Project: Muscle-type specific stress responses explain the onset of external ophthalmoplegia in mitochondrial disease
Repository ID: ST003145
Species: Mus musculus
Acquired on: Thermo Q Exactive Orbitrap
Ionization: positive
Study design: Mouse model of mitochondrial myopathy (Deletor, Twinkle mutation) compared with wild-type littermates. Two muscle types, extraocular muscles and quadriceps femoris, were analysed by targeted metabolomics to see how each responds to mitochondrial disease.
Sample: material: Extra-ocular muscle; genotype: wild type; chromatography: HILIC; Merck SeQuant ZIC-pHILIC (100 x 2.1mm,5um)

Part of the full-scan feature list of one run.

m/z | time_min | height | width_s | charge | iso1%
350.206 | 1.94 | 3.8e5 | 8 | 2 | 54
290.189 | 1.94 | 2.0e5 | 8 | 3 | 69
491.292 | 1.94 | 1.5e5 | 8 | - | -
456.440 | 1.94 | 1.3e5 | 7 | - | -
500.466 | 1.94 | 1.2e5 | 8 | - | -
556.529 | 1.94 | 1.1e5 | 7 | - | -
79.495 | 1.96 | 1.5e6 | 14 | - | -
492.323 | 1.96 | 8.5e5 | 12 | 1 | 36
411.383 | 1.96 | 3.7e5 | 10 | 1 | 21
442.425 | 1.96 | 2.1e5 | 14 | - | -
514.447 | 1.96 | 2.0e5 | 10 | - | -
425.398 | 1.96 | 2.0e5 | 10 | - | -
491.796 | 1.96 | 1.8e5 | 8 | - | -
483.440 | 1.96 | 1.6e5 | 8 | - | -
542.477 | 1.96 | 1.5e5 | 8 | - | -
484.788 | 1.96 | 1.2e5 | 6 | - | -
508.318 | 1.96 | 1.1e5 | 7 | - | -
469.425 | 1.96 | 1.0e5 | 7 | - | -
742.499 | 1.98 | 1.2e6 | 12 | 1 | 58
434.780 | 1.98 | 5.4e5 | 15 | 2 | 56
532.316 | 1.98 | 4.5e5 | 12 | - | -
515.289 | 1.98 | 4.2e5 | 14 | 1 | 29
444.404 | 1.98 | 4.1e5 | 13 | - | -
357.214 | 1.98 | 3.9e5 | 10 | 2 | 65
456.403 | 1.98 | 3.7e5 | 9 | - | -
475.297 | 1.98 | 2.1e5 | 12 | - | -
570.509 | 1.98 | 1.8e5 | 11 | - | -
498.451 | 1.98 | 1.7e5 | 10 | - | -
736.540 | 1.98 | 1.5e5 | 7 | - | -
512.467 | 1.98 | 1.4e5 | 6 | - | -
716.638 | 1.98 | 1.3e5 | 6 | - | -
439.414 | 1.98 | 1.1e5 | 6 | - | -
118.090 | 1.98 | 9.3e4 | 33 | - | -
528.462 | 1.98 | 9.1e4 | 7 | - | -
714.520 | 2.00 | 1.2e6 | 13 | 1 | 43
400.378 | 2.00 | 4.5e5 | 12 | - | -
397.367 | 2.00 | 3.7e5 | 15 | - | -
755.494 | 2.00 | 3.5e5 | 14 | 1 | 52
442.289 | 2.00 | 3.3e5 | 15 | - | -
470.420 | 2.00 | 3.3e5 | 15 | 1 | 35
486.415 | 2.00 | 2.2e5 | 13 | - | -
498.803 | 2.00 | 2.2e5 | 9 | 2 | 96
500.431 | 2.00 | 2.1e5 | 13 | - | -
453.393 | 2.00 | 2.0e5 | 9 | - | -
688.607 | 2.00 | 1.6e5 | 8 | - | -
574.431 | 2.00 | 1.5e5 | 8 | - | -
372.293 | 2.00 | 1.5e5 | 12 | - | -
800.504 | 2.00 | 1.4e5 | 8 | - | -
436.282 | 2.00 | 1.3e5 | 8 | - | -
611.183 | 2.00 | 1.1e5 | 6 | - | -
437.399 | 2.00 | 1.1e5 | 5 | - | -
372.240 | 2.00 | 9.3e4 | 6 | - | -
79.494 | 2.02 | 9.5e5 | 3 | - | -
529.254 | 2.02 | 5.3e5 | 13 | - | -
585.317 | 2.02 | 4.9e5 | 16 | 1 | 38
442.388 | 2.02 | 4.6e5 | 15 | - | -
428.409 | 2.02 | 3.3e5 | 12 | - | -
642.603 | 2.02 | 2.8e5 | 12 | 1 | 51
484.435 | 2.02 | 2.3e5 | 13 | 1 | 36
395.352 | 2.02 | 1.8e5 | 10 | - | -
59.573 | 2.02 | 1.7e5 | 8 | - | -
365.341 | 2.02 | 1.4e5 | 6 | - | -
79.718 | 2.02 | 1.2e5 | 5 | - | -
473.191 | 2.03 | 1.1e6 | 14 | 1 | 26
355.320 | 2.03 | 9.8e5 | 15 | 1 | 21
141.066 | 2.03 | 7.1e5 | 15 | - | -
712.453 | 2.03 | 7.1e5 | 17 | 1 | 48
369.336 | 2.03 | 6.2e5 | 13 | - | -
79.607 | 2.03 | 6.1e5 | 16 | - | -
383.352 | 2.03 | 6.0e5 | 14 | 1 | 21
386.363 | 2.03 | 3.9e5 | 16 | - | -
358.331 | 2.03 | 3.9e5 | 17 | - | -
416.373 | 2.03 | 3.6e5 | 15 | - | -
411.347 | 2.03 | 3.4e5 | 14 | - | -
413.362 | 2.03 | 3.3e5 | 10 | - | -
441.394 | 2.03 | 2.3e5 | 12 | - | -
402.358 | 2.03 | 2.3e5 | 10 | - | -
219.168 | 2.03 | 2.2e5 | 9 | - | -
458.420 | 2.03 | 1.9e5 | 10 | - | -
490.343 | 2.03 | 1.8e5 | 5 | - | -
472.436 | 2.03 | 1.7e5 | 12 | - | -
423.383 | 2.03 | 1.5e5 | 7 | - | -
730.463 | 2.05 | 1.1e6 | 15 | 1 | 50
663.453 | 2.05 | 9.3e5 | 17 | 1 | 59
742.637 | 2.05 | 6.9e5 | 13 | - | -
441.788 | 2.05 | 6.0e5 | 20 | - | -
369.300 | 2.05 | 5.9e5 | 16 | - | -
746.458 | 2.05 | 5.3e5 | 16 | 1 | 48
414.357 | 2.05 | 5.2e5 | 16 | - | -
715.497 | 2.05 | 4.9e5 | 10 | - | -
397.331 | 2.05 | 4.6e5 | 16 | - | -
427.378 | 2.05 | 4.2e5 | 13 | - | -
178.615 | 2.05 | 3.9e5 | 15 | - | -
414.394 | 2.05 | 3.5e5 | 15 | 1 | 36
713.421 | 2.05 | 3.3e5 | 14 | - | -
425.363 | 2.05 | 2.9e5 | 15 | - | -
472.399 | 2.05 | 2.7e5 | 16 | - | -
448.364 | 2.05 | 2.4e5 | 7 | - | -
367.321 | 2.05 | 2.4e5 | 12 | - | -
473.318 | 2.05 | 2.4e5 | 6 | - | -
